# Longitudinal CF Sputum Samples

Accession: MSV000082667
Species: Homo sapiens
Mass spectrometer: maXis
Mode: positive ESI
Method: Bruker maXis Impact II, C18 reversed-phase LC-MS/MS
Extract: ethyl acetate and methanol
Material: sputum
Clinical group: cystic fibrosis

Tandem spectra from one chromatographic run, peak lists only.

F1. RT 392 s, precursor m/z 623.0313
m/e	Int.
263.125	0.112
265.112	0.110
331.954	0.133
348.195	0.114
353.957	0.160
393.974	0.333
413.981	0.185
415.973	0.112
455.982	0.110
457.986	0.112
475.987	0.185
477.988	0.387
540.013	1.000
541.000	0.158
558.021	0.543
623.034	0.902

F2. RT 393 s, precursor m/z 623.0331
m/e	Int.
123.039	0.111
209.077	0.093
289.945	0.090
290.931	0.105
291.126	0.129
331.956	0.260
351.961	0.169
393.974	0.348
413.974	0.324
415.978	0.111
455.994	0.134
475.996	0.176
477.995	0.366
540.008	1.000
541.007	0.197
558.015	0.436
623.031	0.662

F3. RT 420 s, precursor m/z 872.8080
m/e	Int.
84.039	0.171
84.076	0.114
86.092	0.082
101.068	0.715
120.078	0.248
129.100	0.164
136.075	0.111
187.069	0.088
187.143	1.000
188.147	0.115
209.091	0.074
215.138	0.336
230.147	0.137
253.107	0.114
256.127	0.114
284.124	0.500
285.125	0.099
293.116	0.085
343.202	0.229
347.176	0.149
350.135	0.084
368.184	0.072
395.158	0.169
419.194	0.204
447.189	0.365
448.185	0.076
462.253	0.103
530.234	0.073
532.286	0.119
560.284	0.116
661.321	0.085
722.401	0.138
789.409	0.092
791.412	0.080
793.440	0.127
794.426	0.112

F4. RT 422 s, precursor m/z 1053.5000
m/e	Int.
86.091	0.122
102.050	0.077
144.062	0.068
213.087	0.079
243.138	0.119
255.098	0.681
256.100	0.130
273.109	0.500
274.114	0.094
326.173	0.158
358.198	0.244
372.180	0.085
386.195	1.000
387.191	0.143
425.213	0.062
455.218	0.096
512.249	0.293
513.251	0.073
515.235	0.375
516.242	0.103
598.273	0.392
599.272	0.076
616.285	0.250
617.291	0.089
659.321	0.270
660.315	0.125
669.309	0.694
670.316	0.281
687.323	0.297
688.328	0.083
758.387	0.125
818.357	0.081
873.408	0.179
874.411	0.077
875.380	0.114
986.492	0.185

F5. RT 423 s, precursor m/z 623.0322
m/e	Int.
137.054	0.098
181.076	0.111
331.954	0.165
333.942	0.086
393.974	0.360
395.962	0.110
413.973	0.204
415.974	0.149
455.986	0.147
475.992	0.123
477.992	0.377
478.989	0.090
540.004	1.000
541.017	0.096
558.025	0.309
623.032	0.665

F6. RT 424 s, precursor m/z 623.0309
m/e	Int.
193.084	0.340
229.034	0.248
251.123	0.208
253.107	0.290
291.937	0.226
323.147	0.208
351.964	0.199
393.978	0.309
455.984	0.471
475.995	0.226
477.991	0.520
478.990	0.202
540.005	1.000
558.020	0.575
623.031	0.967

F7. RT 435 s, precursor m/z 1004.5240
m/e	Int.
84.040	0.125
84.076	0.061
86.092	0.073
101.067	0.601
102.068	0.067
104.049	0.098
120.079	0.125
129.100	0.073
136.073	0.776
143.118	0.057
155.079	0.086
187.143	1.000
188.144	0.090
215.138	0.478
230.152	0.058
242.151	0.089
267.117	0.206
283.131	0.366
284.125	0.458
285.131	0.087
288.136	0.058
295.111	0.084
318.192	0.063
343.199	0.347
350.137	0.078
367.167	0.057
395.158	0.058
414.168	0.072
419.192	0.175
447.191	0.362
532.280	0.085
558.228	0.070
560.273	0.125
643.318	0.062
661.321	0.090
888.491	0.083

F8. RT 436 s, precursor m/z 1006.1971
m/e	Int.
84.040	0.191
86.093	0.108
101.067	0.861
104.051	0.177
120.078	0.101
129.101	0.157
136.073	0.877
137.073	0.084
187.076	0.087
187.143	1.000
188.146	0.225
215.139	0.575
230.150	0.125
232.163	0.092
242.154	0.121
267.115	0.238
283.130	0.511
284.125	0.329
295.114	0.218
343.198	0.527
344.199	0.137
350.135	0.091
395.158	0.132
396.167	0.092
419.193	0.159
420.196	0.083
447.190	0.409
448.195	0.097
532.275	0.165
558.219	0.127
560.277	0.169
561.272	0.141
626.317	0.117
661.319	0.092
789.417	0.202
790.419	0.084

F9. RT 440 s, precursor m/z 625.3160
m/e	Int.
95.040	0.029
123.039	0.059
137.056	0.048
179.066	0.043
181.080	0.034
182.091	0.029
196.066	0.032
209.084	0.052
221.115	0.037
287.954	0.035
291.939	0.037
309.954	0.027
311.153	0.037
337.208	0.028
351.191	0.026
393.969	0.043
413.981	0.032
477.991	0.105
540.009	0.154
541.013	0.036
558.016	0.087
622.031	1.000
623.033	0.201

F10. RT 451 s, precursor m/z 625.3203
m/e	Int.
123.040	0.052
137.057	0.052
237.107	0.048
239.127	0.038
253.108	0.048
267.116	0.040
295.146	0.051
323.144	0.061
393.973	0.069
455.999	0.093
457.992	0.041
475.995	0.041
540.009	0.144
558.029	0.068
559.026	0.035
622.030	1.000
623.031	0.277

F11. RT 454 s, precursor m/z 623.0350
m/e	Int.
99.041	0.125
121.059	0.121
123.037	0.243
233.111	0.152
253.109	0.180
253.140	0.135
265.102	0.121
269.937	0.121
289.944	0.127
295.072	0.127
349.164	0.135
373.968	0.157
393.970	0.338
413.982	0.309
415.972	0.171
475.996	0.296
477.978	0.207
540.005	1.000
558.018	0.387
623.034	0.875

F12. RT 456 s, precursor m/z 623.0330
m/e	Int.
97.062	0.120
123.039	0.222
209.081	0.118
223.094	0.129
237.108	0.152
289.945	0.169
295.155	0.108
335.145	0.112
337.162	0.139
351.961	0.108
377.272	0.144
393.974	0.186
415.977	0.249
455.991	0.200
477.989	0.487
540.007	1.000
541.019	0.120
558.018	0.259
623.030	0.702

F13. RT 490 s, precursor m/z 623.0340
m/e	Int.
115.072	0.117
165.040	0.122
193.083	0.132
195.102	0.138
247.930	0.141
283.016	0.166
295.151	0.117
311.147	0.122
321.132	0.115
327.139	0.111
331.955	0.174
353.958	0.170
393.966	0.239
455.987	0.239
475.996	0.222
477.990	0.365
540.009	1.000
558.008	0.423
623.033	0.870

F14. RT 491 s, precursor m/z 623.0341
m/e	Int.
123.037	0.152
123.077	0.085
194.094	0.084
209.085	0.087
265.145	0.100
279.117	0.105
283.021	0.203
291.117	0.115
323.149	0.085
329.150	0.087
329.957	0.090
351.958	0.105
353.951	0.087
363.179	0.090
413.978	0.088
455.988	0.134
457.981	0.134
475.987	0.284
477.986	0.362
540.010	1.000
541.020	0.127
558.016	0.161
623.035	0.521

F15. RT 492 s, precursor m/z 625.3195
m/e	Int.
97.060	0.045
123.037	0.037
137.055	0.069
184.072	0.039
193.084	0.046
207.095	0.033
209.097	0.033
222.123	0.031
223.089	0.036
247.931	0.034
267.940	0.038
277.105	0.041
291.944	0.033
309.133	0.036
311.149	0.031
313.168	0.040
323.148	0.046
323.187	0.035
341.302	0.051
393.961	0.048
413.977	0.036
415.976	0.033
455.991	0.048
475.992	0.033
476.993	0.031
477.993	0.070
540.009	0.228
541.013	0.056
557.979	0.032
558.021	0.082
622.031	1.000
623.032	0.275

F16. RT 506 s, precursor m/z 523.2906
m/e	Int.
85.096	0.026
88.034	0.064
88.071	0.045
95.082	0.064
98.980	0.061
106.047	0.050
109.099	0.027
111.110	0.043
123.037	0.023
123.113	0.029
155.007	0.108
173.019	0.089
184.072	0.136
196.037	0.027
209.078	0.032
267.269	0.028
339.183	0.022
341.306	1.000
342.311	0.098
354.299	0.125
355.307	0.025
465.233	0.057

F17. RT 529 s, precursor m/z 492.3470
m/e	Int.
82.061	0.023
84.077	0.055
95.080	0.057
97.060	0.029
98.981	0.061
123.112	0.026
155.009	0.073
181.084	0.025
193.081	0.035
223.092	0.025
249.110	0.026
277.144	0.026
279.119	0.025
320.333	1.000
321.336	0.275
338.342	0.207
339.344	0.100
418.308	0.080
419.309	0.032
474.336	0.033
492.347	0.091

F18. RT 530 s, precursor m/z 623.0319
m/e	Int.
123.037	0.108
136.045	0.088
137.055	0.096
154.065	0.090
179.069	0.116
184.070	0.100
209.076	0.126
221.113	0.090
223.095	0.100
239.090	0.087
307.153	0.094
335.178	0.094
351.956	0.096
393.965	0.132
415.967	0.132
455.986	0.116
477.984	0.199
540.007	1.000
541.016	0.126
558.022	0.327
623.030	0.425

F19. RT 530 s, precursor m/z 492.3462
m/e	Int.
83.080	0.049
84.076	0.038
95.084	0.056
97.062	0.045
98.978	0.035
121.056	0.032
123.037	0.045
125.091	0.036
135.119	0.030
153.019	0.037
155.009	0.075
208.206	0.031
209.076	0.030
251.122	0.039
320.332	1.000
321.334	0.242
322.343	0.036
338.343	0.245
339.349	0.052
418.311	0.049
419.311	0.062
474.332	0.053
492.351	0.078

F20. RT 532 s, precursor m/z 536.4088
m/e	Int.
86.090	0.077
97.062	0.076
104.103	1.000
105.107	0.121
123.039	0.061
124.998	0.129
179.066	0.078
184.072	0.585
185.072	0.059
205.082	0.066
240.101	0.064
251.128	0.078
253.139	0.053
291.162	0.053
295.119	0.054
341.299	0.118
534.393	0.063
536.413	0.334

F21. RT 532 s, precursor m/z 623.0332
m/e	Int.
121.100	0.172
123.038	0.296
137.056	0.222
237.111	0.180
251.124	0.228
275.126	0.177
307.148	0.185
323.149	0.185
331.957	0.209
339.217	0.188
367.142	0.167
439.345	0.159
475.991	0.272
477.995	0.259
540.004	1.000
540.996	0.169
558.014	0.455
623.031	0.814

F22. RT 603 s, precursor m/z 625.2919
m/e	Int.
121.062	0.043
123.040	0.174
137.055	0.072
165.088	0.045
187.044	0.044
195.098	0.042
197.078	0.081
207.096	0.051
223.090	0.077
235.129	0.049
239.088	0.053
251.125	0.062
253.111	0.068
255.122	0.079
267.121	0.048
271.154	0.043
275.165	0.045
295.118	0.075
295.148	0.065
307.118	0.047
319.228	0.050
323.149	0.062
338.163	0.063
339.141	0.057
353.956	0.042
393.969	0.052
455.984	0.062
477.992	0.107
540.008	0.128
558.019	0.110
622.032	1.000
623.031	0.316

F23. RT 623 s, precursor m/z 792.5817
m/e	Int.
85.097	0.011
86.092	0.011
95.082	0.018
97.097	0.014
109.097	0.018
123.038	0.015
124.997	0.021
137.058	0.012
146.978	0.014
181.078	0.011
184.072	1.000
185.076	0.108
186.079	0.028
247.242	0.018
265.252	0.019
267.268	0.016
339.290	0.020
341.306	0.027
352.285	0.022
603.536	0.020
604.535	0.027
605.555	0.170
606.556	0.072

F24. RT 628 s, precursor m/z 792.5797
m/e	Int.
86.092	0.018
95.082	0.014
97.096	0.011
109.099	0.014
123.038	0.014
124.997	0.012
184.072	1.000
185.076	0.076
186.079	0.014
214.084	0.027
223.094	0.010
265.254	0.017
267.268	0.013
339.296	0.014
341.306	0.022
352.287	0.012
354.301	0.012
603.536	0.017
604.547	0.010
605.552	0.198
605.623	0.012
606.555	0.104
607.559	0.026

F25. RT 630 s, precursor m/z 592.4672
m/e	Int.
86.091	0.109
95.083	0.056
97.062	0.049
104.103	1.000
105.108	0.065
109.061	0.059
113.053	0.053
121.057	0.055
123.038	0.174
124.997	0.087
137.093	0.050
166.061	0.068
179.069	0.072
181.025	0.049
181.082	0.072
183.058	0.055
184.073	0.431
185.072	0.068
191.103	0.057
193.084	0.072
197.076	0.065
223.095	0.090
237.110	0.058
240.103	0.065
265.103	0.059
279.130	0.060
291.122	0.048
295.114	0.078
295.155	0.064
305.141	0.051
307.123	0.052
310.313	0.070
323.141	0.063
589.442	0.092
590.453	0.160
592.473	0.265

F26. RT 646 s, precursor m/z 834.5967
m/e	Int.
86.092	0.073
107.083	0.027
115.070	0.027
123.039	0.057
123.079	0.029
124.998	0.032
137.056	0.030
146.984	0.053
184.073	0.780
185.074	0.057
193.083	0.034
195.100	0.035
207.997	0.026
209.083	0.024
224.235	0.073
225.240	0.035
236.238	1.000
237.239	0.120
238.246	0.037
252.271	0.075
254.248	0.186
255.120	0.063
264.270	0.830
265.271	0.130
282.280	0.187
361.278	0.026
462.465	0.063
471.225	0.031
474.465	0.077
475.474	0.051
477.482	0.028
492.478	0.574
493.486	0.125
648.514	0.031
651.540	0.026
816.580	0.046

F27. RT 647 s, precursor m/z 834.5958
m/e	Int.
111.112	0.025
123.038	0.089
146.981	0.024
181.082	0.032
183.064	0.024
184.072	1.000
185.075	0.055
193.083	0.027
197.073	0.028
209.077	0.044
224.238	0.064
235.138	0.024
236.237	0.726
237.109	0.023
237.239	0.081
251.124	0.025
252.267	0.043
254.248	0.088
256.266	0.033
264.269	0.478
265.138	0.024
265.276	0.050
269.131	0.028
282.277	0.070
283.285	0.025
443.226	0.035
462.475	0.039
474.475	0.072
475.471	0.024
476.484	0.024
477.485	0.030
492.477	0.273
493.482	0.080
494.491	0.031
647.486	0.025
816.578	0.033

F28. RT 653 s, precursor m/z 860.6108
m/e	Int.
86.093	0.015
123.040	0.039
137.055	0.011
184.072	0.376
185.074	0.043
197.078	0.011
250.254	0.117
251.128	0.011
251.256	0.028
253.108	0.011
255.117	0.016
256.263	0.021
262.254	1.000
263.256	0.206
264.268	0.022
280.264	0.182
281.267	0.035
488.482	0.040
489.486	0.017
500.484	0.097
501.484	0.041
502.495	0.029
518.495	0.296
519.498	0.133
520.496	0.021
603.519	0.011
680.546	0.010
842.592	0.028
843.610	0.016
857.729	0.010

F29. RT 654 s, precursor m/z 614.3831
m/e	Int.
97.024	0.028
104.103	0.030
123.038	0.095
126.054	0.079
137.052	0.039
138.053	0.703
139.056	0.057
144.062	0.098
168.063	0.199
169.066	0.028
181.081	0.057
186.076	0.079
193.081	0.028
195.099	0.043
197.073	0.027
204.085	0.066
209.080	0.033
221.121	0.026
237.108	0.028
251.123	0.025
252.272	0.083
253.110	0.031
264.269	1.000
265.271	0.151
282.279	0.127
283.282	0.040
295.150	0.030
309.138	0.030
311.147	0.029
313.164	0.042
325.163	0.032
329.152	0.026
502.499	0.029
504.512	0.030
520.510	0.094
521.510	0.031

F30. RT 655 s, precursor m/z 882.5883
m/e	Int.
83.081	0.046
123.042	0.063
137.055	0.163
179.103	0.049
181.081	0.059
184.073	0.987
185.077	0.080
195.102	0.048
237.107	0.069
283.020	0.173
306.982	0.044
313.163	0.046
483.257	0.057
495.259	0.043
573.452	0.041
603.531	0.048
627.525	0.048
880.723	0.042
882.589	1.000

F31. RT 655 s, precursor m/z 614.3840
m/e	Int.
85.024	0.030
91.036	0.027
96.039	0.039
97.024	0.029
121.060	0.025
123.040	0.075
126.052	0.164
127.037	0.025
127.060	0.020
137.056	0.034
138.053	0.613
139.056	0.045
144.063	0.111
168.065	0.157
181.080	0.038
183.060	0.022
186.074	0.074
204.084	0.055
251.125	0.020
252.268	0.117
253.103	0.020
253.269	0.026
255.121	0.037
264.270	1.000
265.273	0.230
266.276	0.024
282.280	0.137
283.284	0.035
309.130	0.023
329.159	0.025
490.504	0.028
502.506	0.048
503.509	0.019
504.516	0.029
520.512	0.074
521.515	0.027

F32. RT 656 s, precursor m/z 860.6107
m/e	Int.
86.092	0.029
95.081	0.030
123.037	0.039
137.053	0.048
138.055	0.031
179.104	0.032
184.072	0.947
185.075	0.069
186.073	0.034
193.082	0.039
197.081	0.026
209.081	0.025
221.112	0.032
223.094	0.023
239.122	0.023
250.252	0.138
262.252	1.000
263.259	0.201
264.267	0.086
267.120	0.028
280.263	0.169
281.268	0.029
282.281	0.030
283.287	0.029
341.156	0.023
423.227	0.025
488.486	0.046
500.489	0.060
501.496	0.028
518.495	0.369
519.495	0.108
520.498	0.044
529.430	0.027
603.537	0.037
842.605	0.033
843.609	0.036

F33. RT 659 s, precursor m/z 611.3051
m/e	Int.
97.027	0.102
109.095	0.081
123.038	0.303
126.054	0.094
137.054	0.075
138.053	0.546
144.064	0.083
149.128	0.069
168.064	0.090
179.068	0.071
179.103	0.102
181.084	0.085
193.085	0.137
197.077	0.091
204.088	0.065
209.077	0.064
223.095	0.098
237.105	0.128
252.267	0.137
253.103	0.071
255.123	0.116
264.270	1.000
265.138	0.065
265.279	0.083
279.120	0.101
282.278	0.070
283.283	0.103
293.138	0.093
295.149	0.184
309.170	0.076
311.149	0.091
313.163	0.083
325.162	0.116
335.185	0.085
351.184	0.085
353.202	0.068

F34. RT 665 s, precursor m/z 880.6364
m/e	Int.
123.042	0.077
124.045	0.048
137.053	0.056
163.070	0.044
184.073	1.000
185.074	0.039
186.078	0.052
195.103	0.035
197.072	0.052
223.056	0.036
223.092	0.039
255.118	0.081
264.269	0.090
281.139	0.037
282.279	0.096
283.016	0.040
295.146	0.036
300.289	0.103
318.296	0.046
443.214	0.033
517.249	0.032
520.514	0.031
538.521	0.259
539.523	0.109
556.530	0.162
557.529	0.041

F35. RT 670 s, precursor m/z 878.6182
m/e	Int.
113.057	0.029
121.061	0.034
123.039	0.069
137.055	0.043
146.974	0.031
177.088	0.033
181.089	0.037
184.072	1.000
185.080	0.062
195.095	0.051
209.079	0.029
223.093	0.037
237.111	0.036
252.270	0.126
253.105	0.055
253.270	0.048
264.270	0.651
265.271	0.123
282.282	0.081
283.015	0.031
283.286	0.056
305.981	0.054
391.209	0.039
506.495	0.061
507.493	0.040
518.497	0.195
519.498	0.106
520.510	0.036
536.504	0.129
537.518	0.062

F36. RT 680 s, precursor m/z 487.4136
m/e	Int.
93.066	0.038
109.102	0.037
121.058	0.036
123.040	0.063
139.073	0.049
164.080	0.033
181.078	0.035
184.071	0.044
209.079	0.036
237.145	0.033
255.119	0.037
279.149	0.036
485.396	0.133
487.413	1.000

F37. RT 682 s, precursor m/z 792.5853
m/e	Int.
86.092	0.034
104.105	0.014
109.098	0.013
123.038	0.013
124.997	0.023
146.979	0.029
184.072	1.000
185.075	0.119
186.076	0.035
255.119	0.013
265.254	0.012
267.269	0.010
339.289	0.015
352.283	0.013
603.534	0.023
604.541	0.015
605.549	0.128
606.556	0.040
735.534	0.014
788.602	0.015

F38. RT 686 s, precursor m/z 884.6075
m/e	Int.
123.039	0.032
137.056	0.013
181.080	0.015
184.072	0.139
185.075	0.021
221.083	0.010
237.105	0.010
251.123	0.013
269.140	0.014
277.146	0.010
283.017	0.011
283.113	0.014
311.144	0.012
313.162	0.011
323.152	0.011
347.091	0.011
349.196	0.015
453.243	0.011
481.213	0.010
571.271	0.011
605.546	0.014
722.536	0.011
884.607	1.000

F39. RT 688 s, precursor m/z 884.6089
m/e	Int.
123.040	0.033
124.997	0.010
137.055	0.020
155.064	0.009
179.067	0.008
181.080	0.030
184.072	0.142
193.082	0.008
195.098	0.013
209.080	0.014
211.094	0.009
221.075	0.007
235.129	0.010
237.108	0.014
249.109	0.007
251.126	0.008
252.128	0.009
253.103	0.009
255.123	0.007
269.144	0.007
279.122	0.007
283.023	0.012
295.114	0.009
305.982	0.011
307.175	0.007
309.172	0.011
327.181	0.010
347.096	0.013
348.098	0.007
365.110	0.015
365.194	0.008
401.145	0.009
427.233	0.007
627.531	0.010
722.578	0.023
884.609	1.000

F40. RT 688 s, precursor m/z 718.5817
m/e	Int.
86.092	0.065
109.098	0.053
123.039	0.112
137.060	0.040
179.101	0.036
181.081	0.059
184.072	1.000
185.075	0.079
195.099	0.038
209.081	0.043
221.118	0.050
233.116	0.047
255.120	0.054
256.263	0.088
264.268	0.214
265.139	0.037
265.254	0.107
281.135	0.037
282.280	0.290
300.290	0.310
301.294	0.095
309.169	0.043
311.148	0.044
318.303	0.214
319.307	0.083
329.151	0.037
361.253	0.042
361.276	0.046
520.507	0.117
538.524	0.630
539.526	0.318
540.524	0.052
556.530	0.277
557.533	0.069
575.509	0.043
577.513	0.039
